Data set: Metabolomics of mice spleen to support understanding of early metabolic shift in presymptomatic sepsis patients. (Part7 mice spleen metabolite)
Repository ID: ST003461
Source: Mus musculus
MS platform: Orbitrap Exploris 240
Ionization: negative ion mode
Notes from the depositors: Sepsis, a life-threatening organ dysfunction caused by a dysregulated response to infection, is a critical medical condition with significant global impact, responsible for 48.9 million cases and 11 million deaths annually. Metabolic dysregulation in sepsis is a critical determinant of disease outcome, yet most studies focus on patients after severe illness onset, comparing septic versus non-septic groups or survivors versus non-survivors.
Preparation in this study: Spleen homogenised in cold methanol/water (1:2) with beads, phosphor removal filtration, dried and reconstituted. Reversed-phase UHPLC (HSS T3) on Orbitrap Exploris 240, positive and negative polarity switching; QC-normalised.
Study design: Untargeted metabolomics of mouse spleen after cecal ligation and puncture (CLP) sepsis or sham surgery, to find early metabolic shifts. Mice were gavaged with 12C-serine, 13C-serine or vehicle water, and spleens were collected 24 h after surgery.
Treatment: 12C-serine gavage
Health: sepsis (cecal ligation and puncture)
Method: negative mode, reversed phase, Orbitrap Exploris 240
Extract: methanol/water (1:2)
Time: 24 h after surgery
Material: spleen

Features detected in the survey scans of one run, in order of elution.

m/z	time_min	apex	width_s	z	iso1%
347.832	0.05	1.0e5	10	-	-
234.924	0.10	8.2e4	11	-	-
167.928	0.11	3.6e5	11	-	-
213.915	0.11	2.2e5	11	-	-
163.847	0.11	9.6e4	9	-	-
224.896	0.11	6.2e4	10	-	-
207.837	0.12	2.6e5	8	-	-
203.886	0.12	1.2e5	10	-	-
205.840	0.13	2.4e5	9	-	-
201.889	0.13	1.7e5	10	-	-
161.850	0.13	1.0e5	9	-	-
157.899	0.13	8.6e4	10	-	-
143.884	0.13	6.7e4	6	-	-
159.897	0.13	5.8e4	6	-	-
169.925	0.15	1.4e5	10	-	-
209.834	0.15	9.3e4	7	-	-
131.952	0.16	6.0e4	14	-	-
123.902	0.17	1.5e5	20	-	-
348.859	0.18	2.4e5	52	-	-
274.859	0.18	9.2e4	40	-	-
654.720	0.18	5.5e4	9	1	46
656.715	0.19	2.2e5	15	1	31
307.856	0.19	2.1e5	51	-	-
465.787	0.19	1.9e5	52	1	39
102.934	0.19	1.1e5	43	-	-
232.931	0.19	7.6e4	31	-	-
328.828	0.19	7.3e4	12	-	-
188.933	0.19	7.3e4	15	-	-
98.907	0.20	4.0e5	10	-	-
180.900	0.20	3.7e5	14	-	-
136.910	0.20	2.3e5	13	-	-
511.793	0.20	2.2e5	20	1	23
326.830	0.20	1.8e5	12	-	-
308.864	0.20	1.6e5	9	-	-
494.790	0.20	1.3e5	10	1	25
349.868	0.20	1.1e5	6	-	-
182.897	0.20	9.9e4	22	-	-
330.887	0.20	9.1e4	10	-	-
453.786	0.20	9.1e4	52	1	20
184.957	0.20	8.9e4	15	-	-
362.875	0.20	8.9e4	10	1	34
159.887	0.20	8.3e4	12	-	-
128.878	0.20	8.0e4	20	-	-
482.790	0.20	7.9e4	9	1	29
554.720	0.20	7.8e4	6	1	26
138.907	0.20	7.7e4	14	-	-
210.885	0.20	7.3e4	16	-	-
100.904	0.20	7.1e4	8	-	-
408.789	0.20	7.1e4	6	-	-
335.862	0.20	7.1e4	9	-	-
334.864	0.20	6.6e4	10	-	-
611.718	0.20	6.4e4	14	1	39
298.835	0.20	6.3e4	8	-	-
316.870	0.20	6.3e4	6	-	-
100.905	0.22	1.5e5	6	-	-
144.943	0.22	1.3e5	16	-	-
145.941	0.22	8.4e4	16	-	-
121.913	0.22	7.8e4	15	-	-
92.920	0.22	5.7e4	8	-	-
150.983	0.23	8.9e4	26	-	-
112.986	0.24	3.6e5	4	-	-
148.919	0.24	6.2e4	58	-	-
344.866	0.26	2.3e5	19	-	-
126.881	0.26	1.4e5	17	-	-
159.869	0.26	1.3e5	22	-	-
138.860	0.26	8.4e4	18	-	-
187.861	0.26	5.6e4	15	-	-
232.764	0.29	2.5e5	12	-	-
234.761	0.29	1.6e5	11	-	-
230.766	0.29	1.2e5	12	-	-
178.880	0.29	6.9e4	16	-	-
236.759	0.29	5.6e4	11	-	-
255.770	0.29	5.3e4	10	-	-
416.797	0.30	7.5e4	30	-	-
334.838	0.33	1.2e5	17	-	-
346.865	0.35	5.8e4	52	-	-
461.795	0.37	1.3e5	37	1	24
116.928	0.39	1.8e5	9	-	-
112.986	0.41	3.7e5	12	-	-
219.845	0.47	1.7e5	42	-	-
463.794	0.52	1.3e5	43	-	-
122.894	0.52	5.4e4	40	-	-
221.842	0.53	1.2e5	47	-	-
315.864	0.56	1.1e5	40	-	-
100.934	0.61	3.4e5	3	-	-
116.929	0.61	2.4e5	20	-	-
119.907	0.61	7.5e4	3	-	-
255.822	0.70	5.6e4	31	-	-
238.875	0.74	1.3e5	37	-	-
129.936	0.78	4.1e5	5	-	-
163.847	0.78	2.5e5	29	-	-
173.926	0.78	1.9e5	5	-	-
129.867	0.78	1.7e5	39	-	-
189.871	0.78	1.7e5	39	-	-
144.923	0.78	1.3e5	16	-	-
85.947	0.78	1.3e5	5	-	-
119.908	0.78	1.0e5	3	-	-
165.844	0.78	8.1e4	29	-	-
352.853	0.78	7.6e4	44	-	-
157.863	0.78	6.5e4	27	-	-
171.879	0.78	5.8e4	33	-	-
252.916	0.83	7.7e4	41	-	-
148.879	0.86	9.4e4	36	-	-
123.878	0.87	1.2e5	39	-	-
242.887	0.87	8.4e4	34	-	-
161.850	0.88	2.1e5	30	-	-
219.863	0.88	2.0e5	39	-	-
209.834	0.88	1.8e5	29	-	-
143.884	0.88	1.0e5	40	-	-
293.885	0.88	8.7e4	22	-	-
102.934	0.88	8.2e4	14	-	-
210.879	0.88	7.0e4	18	-	-
145.881	0.88	7.0e4	40	-	-
195.811	0.88	6.7e4	17	-	-
240.872	0.88	5.8e4	30	-	-
257.819	0.88	5.5e4	27	-	-
187.874	0.89	2.3e5	40	-	-
213.873	0.89	1.2e5	34	-	-
265.890	0.89	9.0e4	17	-	-
275.919	0.89	9.0e4	22	-	-
248.904	0.89	8.6e4	43	-	-
228.846	0.89	6.2e4	32	-	-
199.899	0.90	2.5e5	44	-	-
153.913	0.90	2.2e5	41	-	-
123.902	0.90	2.1e5	38	-	-
133.907	0.90	1.5e5	43	-	-
91.912	0.90	1.2e5	43	-	-
169.907	0.90	1.0e5	37	-	-
275.880	0.90	5.6e4	45	-	-
157.872	0.92	4.6e5	6	-	-
163.941	0.92	3.6e5	46	-	-
170.941	0.92	3.5e5	9	-	-
239.903	0.92	3.3e5	10	-	-
344.866	0.92	3.2e5	6	1	17
229.874	0.92	3.1e5	58	-	-
143.935	0.92	2.1e5	35	-	-
170.871	0.92	2.1e5	7	-	-
154.947	0.92	2.0e5	8	-	-
256.955	0.92	1.9e5	7	-	-
223.902	0.92	1.6e5	41	-	-
196.941	0.92	1.6e5	7	-	-
197.940	0.92	1.3e5	7	-	-
164.836	0.92	1.2e5	7	-	-
257.914	0.92	1.2e5	11	-	-
138.907	0.92	1.1e5	10	-	-
200.933	0.92	1.1e5	7	-	-
231.871	0.92	1.1e5	16	-	-
159.869	0.92	1.1e5	6	-	-
152.979	0.92	1.0e5	6	-	-
199.936	0.92	9.8e4	7	1	25
205.936	0.92	9.3e4	10	-	-
163.929	0.92	7.8e4	6	-	-
349.868	0.92	7.3e4	7	-	-
92.920	0.92	7.3e4	10	-	-
308.865	0.92	7.0e4	9	-	-
209.927	0.92	7.0e4	5	-	-
193.877	0.92	6.9e4	7	-	-
258.916	0.92	6.9e4	6	-	-
210.885	0.92	6.6e4	5	-	-
117.936	0.92	6.6e4	14	-	-
237.930	0.92	6.2e4	15	-	-
208.977	0.92	5.9e4	6	-	-
178.880	0.92	5.6e4	7	-	-
141.913	0.92	5.5e4	35	-	-
142.947	0.92	5.4e4	7	-	-
342.871	0.92	5.4e4	6	-	-
160.842	0.93	3.3e5	7	1	4
136.910	0.93	3.0e5	10	-	-
136.863	0.93	2.9e5	7	-	-
126.881	0.93	2.6e5	7	-	-
336.859	0.93	2.5e5	6	-	-
172.868	0.93	1.5e5	7	-	-
334.838	0.93	1.3e5	6	-	-
187.861	0.93	1.1e5	6	-	-
183.848	0.93	8.4e4	6	-	-
215.926	0.93	6.9e4	7	-	-
207.919	0.93	6.5e4	6	-	-
185.845	0.93	5.9e4	6	-	-
238.858	0.93	5.6e4	6	-	-
128.878	0.94	1.7e5	7	-	-
326.830	0.94	1.1e5	7	-	-
153.900	0.94	8.5e4	7	-	-
149.887	0.94	5.8e4	7	-	-
248.887	0.95	6.3e4	9	-	-
134.988	0.96	4.7e5	7	-	-
162.983	0.96	1.6e5	6	-	-
150.983	0.96	1.2e5	7	-	-
162.893	0.96	7.6e4	21	-	-
498.785	0.96	7.4e4	31	-	-
210.950	0.96	7.0e4	7	-	-
125.899	0.96	6.4e4	41	-	-
496.790	0.96	6.0e4	52	-	-
136.983	0.96	5.8e4	6	-	-
87.925	0.96	5.3e4	56	-	-
246.965	0.97	9.0e4	7	-	-
189.858	0.97	7.0e4	6	-	-
195.811	0.98	5.4e4	2	-	-
597.151	0.99	7.5e4	2	-	-
220.909	0.99	7.3e4	43	-	-
285.909	0.99	5.5e4	13	-	-
179.936	1.00	2.5e5	43	-	-
236.930	1.00	1.8e5	11	-	-
303.913	1.00	8.0e4	25	-	-
161.926	1.00	7.0e4	15	-	-
103.920	1.00	6.3e4	56	-	-
264.927	1.00	5.3e4	3	-	-
102.949	1.02	4.5e5	10	-	-
402.917	1.02	3.8e5	3	-	-
131.984	1.02	3.4e5	3	1	11
386.939	1.02	3.0e5	3	1	39
312.903	1.02	2.6e5	3	1	15
233.931	1.02	2.2e5	48	-	-
418.891	1.02	2.2e5	3	1	28
320.886	1.02	1.7e5	5	-	-
275.906	1.02	1.6e5	4	-	-
434.867	1.02	1.5e5	3	1	23
516.897	1.02	1.5e5	2	-	-
289.949	1.02	1.3e5	3	1	22
178.949	1.02	1.2e5	3	-	-
273.193	1.02	1.2e5	3	-	-
316.898	1.02	1.1e5	2	-	-
532.873	1.02	1.0e5	3	1	38
340.946	1.02	1.0e5	3	-	-
548.849	1.02	9.8e4	3	-	-
404.914	1.02	9.5e4	3	-	-
244.964	1.02	9.0e4	2	-	-
260.919	1.02	8.9e4	3	-	-
102.989	1.02	8.2e4	3	-	-
500.920	1.02	7.5e4	2	-	-
274.879	1.02	6.9e4	3	-	-
312.917	1.02	6.6e4	5	-	-
112.940	1.02	6.5e4	3	-	-
302.914	1.02	6.2e4	4	-	-
276.953	1.02	6.2e4	2	-	-
268.913	1.02	6.0e4	3	-	-
278.874	1.02	5.4e4	4	-	-
304.871	1.03	3.5e5	3	1	19
302.874	1.03	2.7e5	3	1	17
294.880	1.03	2.2e5	4	1	22
110.943	1.03	1.1e5	3	-	-
144.904	1.03	1.1e5	3	-	-
154.933	1.03	9.0e4	3	-	-
276.876	1.03	8.1e4	3	-	-
317.886	1.03	7.9e4	3	-	-
566.625	1.03	7.6e4	3	2	49
276.914	1.03	7.4e4	3	-	-
100.914	1.03	7.1e4	3	-	-
325.881	1.03	6.7e4	3	-	-
156.930	1.03	6.1e4	3	-	-
327.877	1.03	6.0e4	3	-	-
284.908	1.03	5.8e4	3	-	-
188.894	1.03	5.8e4	3	-	-
102.911	1.03	5.7e4	3	-	-
136.872	1.04	2.6e5	3	-	-
134.875	1.04	1.8e5	4	-	-
180.862	1.04	1.0e5	3	-	-
178.865	1.04	7.1e4	3	-	-
579.163	1.04	6.3e4	3	-	-
138.869	1.04	6.1e4	3	-	-
182.859	1.04	5.3e4	3	-	-
170.833	1.05	3.0e5	3	-	-
168.836	1.05	2.2e5	3	-	-
172.830	1.05	1.8e5	3	-	-
625.187	1.06	2.7e5	3	-	-
282.157	1.06	6.5e4	4	-	-
178.880	1.07	3.9e5	2	-	-
84.991	1.07	6.2e4	3	-	-
323.146	1.07	5.6e4	3	-	-
121.913	1.08	1.5e5	2	-	-
327.010	1.08	1.2e5	3	-	-
258.916	1.08	8.7e4	3	-	-
157.872	1.09	3.6e5	3	-	-
232.902	1.09	3.2e5	3	-	-
248.918	1.09	2.5e5	2	-	-
176.936	1.09	2.0e5	3	-	-
342.984	1.09	1.8e5	3	-	-
194.947	1.09	1.5e5	3	-	-
98.974	1.09	9.9e4	3	-	-
159.869	1.09	9.7e4	3	-	-
196.894	1.09	8.2e4	3	-	-
118.931	1.10	4.1e5	2	-	-
258.039	1.10	3.9e5	3	-	-
259.141	1.10	2.6e5	3	-	-
273.038	1.10	1.2e5	5	-	-
356.999	1.10	6.6e4	3	-	-
289.033	1.12	2.2e5	3	-	-
171.006	1.12	1.9e5	3	-	-
301.200	1.12	7.8e4	3	-	-
136.863	1.13	4.7e5	6	-	-
163.847	1.13	4.4e5	3	-	-
161.850	1.13	4.0e5	3	-	-
209.834	1.13	3.9e5	3	-	-
179.056	1.13	2.8e5	3	-	-
229.012	1.13	2.3e5	5	-	-
203.087	1.13	1.8e5	3	-	-
201.071	1.13	1.3e5	3	-	-
199.937	1.13	1.2e5	3	-	-
244.963	1.13	9.7e4	5	-	-
138.860	1.13	9.1e4	3	-	-
99.009	1.13	9.0e4	6	-	-
170.871	1.13	6.3e4	5	-	-
499.052	1.14	4.1e5	2	-	-
125.873	1.14	3.7e5	3	-	-
113.036	1.14	3.2e5	3	-	-
79.957	1.14	2.6e5	3	-	-
255.822	1.14	2.6e5	3	-	-
251.018	1.14	2.2e5	2	-	-
115.004	1.14	2.1e5	5	-	-
127.870	1.14	1.7e5	3	-	-
114.020	1.14	1.6e5	4	-	-
215.869	1.14	1.4e5	5	-	-
191.995	1.14	1.3e5	3	-	-
273.157	1.15	4.8e5	3	-	-
246.146	1.15	4.7e5	4	-	-
129.019	1.15	4.3e5	5	-	-
260.125	1.15	4.0e5	5	-	-
273.824	1.15	3.9e5	3	-	-
242.115	1.15	2.2e5	3	-	-
257.819	1.15	2.1e5	3	-	-
111.009	1.15	2.0e5	8	-	-
87.009	1.15	2.0e5	5	-	-
269.938	1.15	1.9e5	3	-	-
209.030	1.15	1.7e5	4	-	-
178.815	1.15	1.4e5	3	-	-
176.817	1.15	1.4e5	2	-	-
180.813	1.15	1.0e5	2	-	-
233.930	1.16	4.6e5	7	-	-
141.936	1.16	3.5e5	6	-	-
193.035	1.16	2.9e5	4	-	-
142.944	1.16	2.6e5	5	-	-
300.049	1.16	1.5e5	3	-	-
221.926	1.16	1.3e5	4	-	-
310.941	1.16	1.1e5	3	-	-
272.958	1.16	1.0e5	3	-	-
267.072	1.16	1.0e5	3	-	-
85.947	1.16	9.2e4	3	-	-
158.931	1.16	8.1e4	7	-	-
108.012	1.16	6.6e4	3	-	-
175.942	1.17	4.3e5	8	-	-
189.940	1.17	4.2e5	6	-	-
186.934	1.17	3.9e5	6	-	-
129.936	1.17	2.5e5	4	-	-
96.960	1.17	1.9e5	6	-	-
343.093	1.17	1.9e5	3	-	-
221.903	1.17	1.8e5	5	-	-
366.109	1.17	1.8e5	3	-	-
177.913	1.17	1.3e5	5	-	-
181.029	1.17	1.2e5	3	-	-
133.014	1.17	1.1e5	7	-	-
200.068	1.17	7.4e4	3	-	-
233.971	1.17	6.7e4	3	-	-
203.937	1.17	6.5e4	5	-	-
176.942	1.17	5.8e4	6	-	-
245.089	1.18	2.5e5	3	-	-
211.084	1.18	2.2e5	3	-	-
166.018	1.18	1.6e5	3	-	-
344.077	1.18	1.5e5	4	-	-
299.919	1.18	1.0e5	5	-	-
127.051	1.19	3.8e5	3	-	-
248.108	1.19	2.1e5	3	-	-
236.078	1.19	6.9e4	4	-	-
307.115	1.19	5.8e4	3	-	-
255.110	1.20	4.9e5	3	-	-
258.979	1.20	4.2e5	3	-	-
184.073	1.20	2.3e5	3	-	-
101.072	1.20	2.1e5	3	-	-
124.991	1.20	2.0e5	3	-	-
316.001	1.20	1.7e5	3	-	-
113.072	1.20	1.6e5	3	-	-
163.025	1.20	1.1e5	5	-	-
176.070	1.20	1.0e5	3	-	-
217.976	1.20	7.3e4	3	-	-
217.048	1.21	3.1e5	5	-	-
282.121	1.21	1.8e5	3	-	-
156.078	1.21	1.7e5	3	-	-
181.072	1.21	1.5e5	5	-	-
298.115	1.21	1.0e5	3	-	-
103.004	1.21	8.6e4	5	-	-
273.029	1.21	8.2e4	3	-	-
174.102	1.21	7.8e4	3	-	-
151.077	1.22	3.7e5	3	-	-
403.149	1.22	3.3e5	2	-	-
245.971	1.22	2.8e5	4	-	-
363.122	1.22	1.6e5	3	-	-
154.015	1.22	1.3e5	3	-	-
315.081	1.22	1.2e5	3	-	-
251.079	1.22	9.1e4	3	-	-
75.009	1.22	6.6e4	5	-	-
330.179	1.22	6.6e4	4	-	-
367.105	1.23	4.9e5	5	1	11
323.079	1.23	3.7e5	2	-	-
286.974	1.23	3.7e5	3	1	13
259.105	1.23	3.4e5	5	1	12
393.132	1.23	2.2e5	2	-	-
347.018	1.23	2.2e5	3	-	-
383.100	1.23	1.9e5	3	-	-
353.090	1.23	1.5e5	3	-	-
346.010	1.23	1.4e5	3	-	-
268.105	1.23	1.4e5	3	-	-
369.121	1.23	8.8e4	3	-	-
